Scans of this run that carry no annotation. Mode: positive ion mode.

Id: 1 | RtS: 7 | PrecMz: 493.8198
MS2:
> 101.0617/66
> 252.7234/33
> 319.8676/54
> 345.6721/100
> 401.7039/63

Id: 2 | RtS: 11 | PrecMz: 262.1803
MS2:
> 170.1426/81
> 176.9529/100

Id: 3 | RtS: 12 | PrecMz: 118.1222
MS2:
> 102.3524/98
> 106.1929/100

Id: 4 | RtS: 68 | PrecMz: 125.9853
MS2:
> 100.0792/90
> 100.9517/16
> 106.0272/11
> 107.9318/6
> 111.9784/100
> 111.9935/16
> 112.0017/5

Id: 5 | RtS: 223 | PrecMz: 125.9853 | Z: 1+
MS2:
> 100.9585/100

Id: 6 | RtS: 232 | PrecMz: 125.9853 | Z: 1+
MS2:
> 102.0443/2
> 103.0460/30
> 103.0528/100
> 103.0783/3
> 116.9301/14
> 122.9619/6

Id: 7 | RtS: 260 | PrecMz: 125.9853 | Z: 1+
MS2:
> 124.3040/100

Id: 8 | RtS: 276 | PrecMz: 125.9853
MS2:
> 125.7411/100

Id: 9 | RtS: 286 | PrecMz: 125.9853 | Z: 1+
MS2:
> 109.2927/100

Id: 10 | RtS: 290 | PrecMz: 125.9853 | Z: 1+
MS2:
> 100.9277/6
> 100.9506/91
> 100.9658/15
> 100.9794/3
> 100.9971/4
> 102.9538/100
> 102.9756/5
> 111.0514/20

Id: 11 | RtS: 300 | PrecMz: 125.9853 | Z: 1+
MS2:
> 100.9590/44
> 112.0180/100
> 112.0978/92
> 112.1090/20
> 112.1182/5

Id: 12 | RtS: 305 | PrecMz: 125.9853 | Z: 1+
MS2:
> 103.0547/100
> 103.0634/41
> 108.7027/15
> 114.7302/14

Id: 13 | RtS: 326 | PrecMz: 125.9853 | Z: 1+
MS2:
> 111.0463/100

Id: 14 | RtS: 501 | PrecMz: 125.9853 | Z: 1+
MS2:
> 100.9568/99
> 100.9655/29
> 107.1116/100
> 107.1329/6
> 111.0561/8
> 114.9598/20
> 114.9672/10

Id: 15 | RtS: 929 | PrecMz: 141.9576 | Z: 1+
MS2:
> 100.9314/65
> 100.9529/4
> 101.9317/3
> 102.0132/18
> 102.0241/3
> 103.0098/3
> 104.0080/100
> 104.0292/4
> 118.9433/2
> 127.8792/3

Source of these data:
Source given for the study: Environmental
MS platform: Agilent 6545 LC/Q-TOF
Material: ex vivo human gut microbiome community
Treatment: risperidone
Data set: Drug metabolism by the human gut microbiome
